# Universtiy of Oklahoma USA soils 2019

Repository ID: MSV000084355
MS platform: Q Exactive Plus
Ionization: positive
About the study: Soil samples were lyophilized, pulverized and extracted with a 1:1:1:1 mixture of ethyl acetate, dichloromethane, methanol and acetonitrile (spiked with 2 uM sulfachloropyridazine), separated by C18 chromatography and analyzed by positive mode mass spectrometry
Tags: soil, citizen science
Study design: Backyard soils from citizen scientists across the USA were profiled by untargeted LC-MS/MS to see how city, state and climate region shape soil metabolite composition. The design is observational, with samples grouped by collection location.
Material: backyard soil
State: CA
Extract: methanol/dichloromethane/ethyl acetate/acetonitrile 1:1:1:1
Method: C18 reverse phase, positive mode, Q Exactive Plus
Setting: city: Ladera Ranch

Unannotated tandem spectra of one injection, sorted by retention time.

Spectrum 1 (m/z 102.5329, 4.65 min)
mz | rel. int.
:--- | :---
56.965 | 100
70.013 | 13
79.018 | 35
88.024 | 20

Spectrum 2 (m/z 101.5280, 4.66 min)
mz | rel. int.
:--- | :---
56.965 | 100
70.013 | 17
79.018 | 52
88.023 | 16

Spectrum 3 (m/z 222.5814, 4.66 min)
mz | rel. int.
:--- | :---
54.035 | 7
56.965 | 18
103.007 | 10
158.970 | 6
163.018 | 3
170.012 | 3
174.985 | 4
176.980 | 100
181.986 | 8
184.028 | 6
188.023 | 10
194.991 | 13
199.996 | 73
202.038 | 12

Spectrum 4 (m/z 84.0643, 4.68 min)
mz | rel. int.
:--- | :---
56.050 | 100
69.058 | 3

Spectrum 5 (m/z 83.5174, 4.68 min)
mz | rel. int.
:--- | :---
55.055 | 22
56.050 | 100
57.349 | 18
67.599 | 20
72.159 | 28
72.232 | 17
73.200 | 21

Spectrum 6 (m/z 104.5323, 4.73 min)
mz | rel. int.
:--- | :---
58.066 | 9
60.081 | 8
60.958 | 100
61.040 | 4
72.010 | 6
81.015 | 39
86.097 | 2
90.020 | 25
97.008 | 6

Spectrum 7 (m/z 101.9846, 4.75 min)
mz | rel. int.
:--- | :---
56.965 | 100
70.013 | 12
79.018 | 54
88.024 | 26

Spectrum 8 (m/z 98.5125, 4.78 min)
mz | rel. int.
:--- | :---
56.965 | 100

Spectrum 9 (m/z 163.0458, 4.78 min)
mz | rel. int.
:--- | :---
80.946 | 9
84.960 | 5
105.034 | 5
107.086 | 3
116.966 | 14
122.019 | 8
138.034 | 7
139.982 | 27
140.030 | 100
163.046 | 58

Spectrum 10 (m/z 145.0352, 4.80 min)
mz | rel. int.
:--- | :---
60.987 | 5
78.997 | 7
97.008 | 11
104.009 | 4
121.966 | 5
122.019 | 100
140.029 | 2
145.035 | 12

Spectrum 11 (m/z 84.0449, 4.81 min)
mz | rel. int.
:--- | :---
56.050 | 23
67.055 | 1
69.058 | 1
84.045 | 100

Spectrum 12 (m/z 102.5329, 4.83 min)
mz | rel. int.
:--- | :---
56.965 | 100
70.013 | 12
79.018 | 42
88.023 | 19

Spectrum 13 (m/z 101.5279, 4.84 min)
mz | rel. int.
:--- | :---
56.965 | 100
70.013 | 16
79.018 | 50
88.024 | 16

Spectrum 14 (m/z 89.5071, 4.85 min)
mz | rel. int.
:--- | :---
61.029 | 31
70.066 | 11
72.045 | 13
72.081 | 100

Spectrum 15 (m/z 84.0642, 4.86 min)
mz | rel. int.
:--- | :---
56.050 | 100
56.909 | 2
69.929 | 2

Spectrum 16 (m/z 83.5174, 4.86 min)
mz | rel. int.
:--- | :---
55.803 | 40
56.050 | 56
71.337 | 100

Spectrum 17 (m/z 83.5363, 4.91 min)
mz | rel. int.
:--- | :---
56.050 | 100
71.181 | 70
73.876 | 18

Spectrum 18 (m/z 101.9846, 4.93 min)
mz | rel. int.
:--- | :---
56.965 | 100
70.013 | 12
79.018 | 48
88.024 | 23

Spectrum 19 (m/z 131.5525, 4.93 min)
mz | rel. int.
:--- | :---
60.987 | 4
69.070 | 2
78.998 | 4
80.993 | 5
86.097 | 48
97.008 | 13
99.004 | 54
104.009 | 4
122.019 | 100

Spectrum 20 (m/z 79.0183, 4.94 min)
mz | rel. int.
:--- | :---
54.770 | 5
61.011 | 14
63.998 | 48
71.001 | 12
79.022 | 100

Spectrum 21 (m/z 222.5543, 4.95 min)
mz | rel. int.
:--- | :---
56.965 | 7
158.969 | 5
174.985 | 5
176.980 | 100
181.986 | 9
194.991 | 13
199.996 | 76

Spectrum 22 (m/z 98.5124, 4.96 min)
mz | rel. int.
:--- | :---
56.965 | 100
70.066 | 2

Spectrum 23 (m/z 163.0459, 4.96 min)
mz | rel. int.
:--- | :---
80.945 | 8
84.960 | 3
105.034 | 5
116.966 | 12
122.019 | 7
138.034 | 8
139.982 | 21
140.030 | 100
163.046 | 59

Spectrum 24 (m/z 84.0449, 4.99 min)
mz | rel. int.
:--- | :---
56.050 | 19
57.071 | 1
60.892 | 1
67.055 | 1
84.045 | 100

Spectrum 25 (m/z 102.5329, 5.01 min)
mz | rel. int.
:--- | :---
56.965 | 100
70.013 | 12
79.018 | 40
88.024 | 16

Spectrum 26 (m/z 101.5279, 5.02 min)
mz | rel. int.
:--- | :---
56.965 | 100
70.013 | 16
79.018 | 50
88.023 | 16

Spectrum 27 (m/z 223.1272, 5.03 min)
mz | rel. int.
:--- | :---
158.970 | 6
174.985 | 4
176.980 | 100
181.986 | 8
194.991 | 13
199.996 | 77

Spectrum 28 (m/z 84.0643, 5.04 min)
mz | rel. int.
:--- | :---
56.050 | 100
67.055 | 5
82.071 | 3

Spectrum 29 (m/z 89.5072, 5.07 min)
mz | rel. int.
:--- | :---
61.029 | 22
72.045 | 6
72.081 | 100

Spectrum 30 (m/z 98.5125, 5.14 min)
mz | rel. int.
:--- | :---
56.965 | 100
70.066 | 3

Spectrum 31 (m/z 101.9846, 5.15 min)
mz | rel. int.
:--- | :---
56.965 | 100
70.013 | 17
79.018 | 56
88.023 | 22

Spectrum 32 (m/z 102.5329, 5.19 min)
mz | rel. int.
:--- | :---
56.965 | 100
70.013 | 13
79.018 | 34
88.024 | 16

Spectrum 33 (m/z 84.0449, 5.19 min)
mz | rel. int.
:--- | :---
56.050 | 20
69.058 | 1
74.099 | 1
84.045 | 100

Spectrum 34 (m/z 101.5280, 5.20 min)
mz | rel. int.
:--- | :---
56.965 | 100
59.061 | 2
70.013 | 16
79.018 | 51
88.023 | 16

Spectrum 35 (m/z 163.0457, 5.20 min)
mz | rel. int.
:--- | :---
80.945 | 7
84.960 | 4
105.034 | 4
116.966 | 9
122.019 | 6
138.034 | 6
139.982 | 20
140.030 | 100
163.046 | 60

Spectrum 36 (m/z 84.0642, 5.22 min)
mz | rel. int.
:--- | :---
56.050 | 100

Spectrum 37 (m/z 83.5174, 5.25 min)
mz | rel. int.
:--- | :---
56.050 | 100
71.882 | 65
76.345 | 37

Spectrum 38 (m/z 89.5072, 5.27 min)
mz | rel. int.
:--- | :---
61.029 | 24
69.220 | 4
72.045 | 10
72.081 | 100
79.344 | 5
80.176 | 4

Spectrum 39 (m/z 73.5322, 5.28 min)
mz | rel. int.
:--- | :---
56.050 | 100
57.034 | 38
57.988 | 8
70.400 | 51

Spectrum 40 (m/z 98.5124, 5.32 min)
mz | rel. int.
:--- | :---
56.965 | 100
70.066 | 3

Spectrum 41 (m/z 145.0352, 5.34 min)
mz | rel. int.
:--- | :---
60.987 | 4
62.930 | 2
78.997 | 6
84.960 | 2
97.008 | 11
104.009 | 3
121.966 | 6
122.019 | 100
140.030 | 3
145.035 | 15

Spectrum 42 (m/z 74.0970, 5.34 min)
mz | rel. int.
:--- | :---
56.050 | 22
57.034 | 11
57.071 | 2
71.797 | 1
74.097 | 100

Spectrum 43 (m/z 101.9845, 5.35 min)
mz | rel. int.
:--- | :---
56.965 | 100
70.013 | 12
79.018 | 54
88.023 | 26

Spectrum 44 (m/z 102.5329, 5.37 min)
mz | rel. int.
:--- | :---
56.965 | 100
70.013 | 14
79.018 | 39
88.023 | 21

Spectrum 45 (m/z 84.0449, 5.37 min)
mz | rel. int.
:--- | :---
53.950 | 1
56.050 | 18
84.045 | 100

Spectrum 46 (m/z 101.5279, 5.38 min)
mz | rel. int.
:--- | :---
56.965 | 100
59.061 | 2
70.013 | 17
79.018 | 50
88.023 | 17

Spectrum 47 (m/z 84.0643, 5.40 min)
mz | rel. int.
:--- | :---
56.050 | 100

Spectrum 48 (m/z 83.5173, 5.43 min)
mz | rel. int.
:--- | :---
50.163 | 20
56.050 | 100

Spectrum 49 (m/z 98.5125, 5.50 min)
mz | rel. int.
:--- | :---
56.965 | 100

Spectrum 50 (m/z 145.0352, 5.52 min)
mz | rel. int.
:--- | :---
60.987 | 4
62.930 | 3
78.997 | 7
84.960 | 2
97.008 | 12
104.009 | 3
121.966 | 6
122.019 | 100
145.035 | 17

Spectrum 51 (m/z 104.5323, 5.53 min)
mz | rel. int.
:--- | :---
58.066 | 8
60.082 | 9
60.958 | 100
61.040 | 2
72.009 | 7
81.015 | 33
90.020 | 17
97.008 | 5

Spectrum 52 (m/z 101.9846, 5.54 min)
mz | rel. int.
:--- | :---
56.965 | 100
70.013 | 14
79.018 | 44
88.024 | 25

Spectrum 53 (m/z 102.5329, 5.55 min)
mz | rel. int.
:--- | :---
56.965 | 100
70.013 | 14
71.058 | 5
79.018 | 44
88.023 | 25

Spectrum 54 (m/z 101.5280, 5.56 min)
mz | rel. int.
:--- | :---
56.965 | 100
59.061 | 3
70.013 | 15
79.018 | 50
88.024 | 17

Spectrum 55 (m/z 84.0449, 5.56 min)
mz | rel. int.
:--- | :---
56.050 | 21
67.995 | 1
73.048 | 1
84.045 | 100

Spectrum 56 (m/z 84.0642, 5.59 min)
mz | rel. int.
:--- | :---
56.050 | 100

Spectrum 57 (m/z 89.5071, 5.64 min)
mz | rel. int.
:--- | :---
55.937 | 3
61.029 | 21
72.045 | 15
72.081 | 100

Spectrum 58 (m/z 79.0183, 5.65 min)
mz | rel. int.
:--- | :---
52.324 | 6
59.618 | 6
61.011 | 28
61.955 | 6
63.998 | 41
67.397 | 7
71.275 | 13
79.022 | 100

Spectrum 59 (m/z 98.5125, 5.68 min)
mz | rel. int.
:--- | :---
56.965 | 100

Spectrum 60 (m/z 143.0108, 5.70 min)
mz | rel. int.
:--- | :---
60.987 | 4
62.930 | 4
78.998 | 7
84.960 | 3
97.008 | 12
104.009 | 3
120.023 | 3
121.966 | 9
122.019 | 100
140.030 | 3

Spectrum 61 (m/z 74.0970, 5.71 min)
mz | rel. int.
:--- | :---
56.050 | 23
57.034 | 8
57.070 | 1
58.037 | 1
71.591 | 2
74.097 | 100

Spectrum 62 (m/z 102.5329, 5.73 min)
mz | rel. int.
:--- | :---
56.965 | 100
70.013 | 11
79.018 | 38
88.024 | 17

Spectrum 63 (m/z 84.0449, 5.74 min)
mz | rel. int.
:--- | :---
56.050 | 23
60.993 | 1
67.055 | 1
84.045 | 100

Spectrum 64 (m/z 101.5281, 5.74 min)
mz | rel. int.
:--- | :---
56.965 | 100
59.061 | 3
70.013 | 15
79.018 | 47
88.023 | 17

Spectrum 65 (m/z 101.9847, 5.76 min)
mz | rel. int.
:--- | :---
56.965 | 100
70.013 | 12
79.018 | 48
88.023 | 25

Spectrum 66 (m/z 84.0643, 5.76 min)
mz | rel. int.
:--- | :---
56.050 | 100

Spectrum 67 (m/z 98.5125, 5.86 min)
mz | rel. int.
:--- | :---
56.965 | 100
70.066 | 3

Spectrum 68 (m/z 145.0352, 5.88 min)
mz | rel. int.
:--- | :---
60.987 | 4
62.930 | 4
78.998 | 7
84.960 | 2
97.008 | 13
104.009 | 4
120.023 | 2
121.966 | 11
122.019 | 100
140.030 | 2
145.035 | 20

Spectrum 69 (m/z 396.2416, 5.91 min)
mz | rel. int.
:--- | :---
56.965 | 18
173.048 | 5
199.064 | 3
213.080 | 4
229.075 | 3
307.193 | 3
319.193 | 10
325.204 | 4
337.204 | 45
355.215 | 76
373.225 | 100
378.231 | 10
391.236 | 4
396.241 | 34

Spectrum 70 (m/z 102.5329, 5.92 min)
mz | rel. int.
:--- | :---
56.965 | 100
70.013 | 12
79.018 | 46
88.024 | 20

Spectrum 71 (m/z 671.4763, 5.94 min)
mz | rel. int.
:--- | :---
56.965 | 14
173.048 | 4
199.064 | 3
213.080 | 4
307.194 | 5
319.193 | 10
325.204 | 5
337.204 | 50
355.215 | 83
373.225 | 100
378.230 | 12
391.236 | 5
396.241 | 29
671.476 | 45

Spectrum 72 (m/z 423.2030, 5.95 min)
mz | rel. int.
:--- | :---
337.202 | 3
355.212 | 7
373.224 | 2
377.196 | 55
395.157 | 3
395.207 | 100
418.222 | 8
423.199 | 93

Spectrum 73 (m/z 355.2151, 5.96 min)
mz | rel. int.
:--- | :---
56.965 | 39
71.051 | 8
71.952 | 4
95.086 | 3
155.038 | 3
173.048 | 4
199.064 | 4
229.075 | 4
307.192 | 3
319.194 | 12
325.203 | 4
337.204 | 64
337.243 | 3
355.215 | 100

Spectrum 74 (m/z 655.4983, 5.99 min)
mz | rel. int.
:--- | :---
77.009 | 8
231.109 | 2
267.120 | 2
303.216 | 2
321.226 | 32
339.237 | 41
357.248 | 100
362.254 | 7
380.264 | 21
655.499 | 36

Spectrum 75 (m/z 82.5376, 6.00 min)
mz | rel. int.
:--- | :---
55.055 | 100
69.987 | 35
69.991 | 28
80.058 | 11

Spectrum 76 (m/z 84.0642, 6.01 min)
mz | rel. int.
:--- | :---
53.037 | 4
56.050 | 100

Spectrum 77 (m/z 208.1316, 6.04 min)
mz | rel. int.
:--- | :---
84.960 | 100
102.971 | 15
120.981 | 4
125.986 | 17
143.997 | 24
167.013 | 8
174.984 | 2
184.969 | 4

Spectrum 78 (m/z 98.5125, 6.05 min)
mz | rel. int.
:--- | :---
56.965 | 100
57.046 | 4
70.066 | 3

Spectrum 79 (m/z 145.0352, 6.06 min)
mz | rel. int.
:--- | :---
60.987 | 3
62.930 | 6
78.997 | 6
97.008 | 14
104.009 | 4
120.023 | 3
121.966 | 12
122.019 | 100
140.030 | 3
145.035 | 22

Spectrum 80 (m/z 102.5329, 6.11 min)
mz | rel. int.
:--- | :---
56.965 | 100
70.013 | 7
79.018 | 35
88.023 | 22

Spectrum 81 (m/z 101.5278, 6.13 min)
mz | rel. int.
:--- | :---
56.965 | 100
59.061 | 4
70.013 | 15
79.018 | 48
88.023 | 16

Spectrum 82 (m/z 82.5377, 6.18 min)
mz | rel. int.
:--- | :---
55.055 | 94
57.641 | 26
70.859 | 100
74.407 | 27

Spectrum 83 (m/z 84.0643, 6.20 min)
mz | rel. int.
:--- | :---
56.050 | 100

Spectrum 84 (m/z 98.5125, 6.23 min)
mz | rel. int.
:--- | :---
56.965 | 100
57.045 | 2
70.066 | 2

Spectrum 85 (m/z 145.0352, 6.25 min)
mz | rel. int.
:--- | :---
60.987 | 4
62.930 | 7
78.998 | 5
84.960 | 2
97.008 | 13
104.009 | 3
120.024 | 2
121.966 | 15
122.019 | 100
140.030 | 2
145.035 | 23

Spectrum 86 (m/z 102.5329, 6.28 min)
mz | rel. int.
:--- | :---
56.965 | 100
70.013 | 11
79.018 | 41
88.024 | 21

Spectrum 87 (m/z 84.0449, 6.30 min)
mz | rel. int.
:--- | :---
56.050 | 19
77.885 | 1
84.045 | 100

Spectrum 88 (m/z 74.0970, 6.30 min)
mz | rel. int.
:--- | :---
52.964 | 1
56.050 | 16
57.034 | 7
57.071 | 2
58.029 | 1
74.097 | 100

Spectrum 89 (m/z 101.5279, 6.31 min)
mz | rel. int.
:--- | :---
56.965 | 100
59.061 | 5
70.013 | 15
79.018 | 48
88.023 | 17

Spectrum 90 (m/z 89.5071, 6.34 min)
mz | rel. int.
:--- | :---
56.002 | 4
61.029 | 26
72.045 | 8
72.081 | 100

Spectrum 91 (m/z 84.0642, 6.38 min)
mz | rel. int.
:--- | :---
56.050 | 100
62.963 | 4
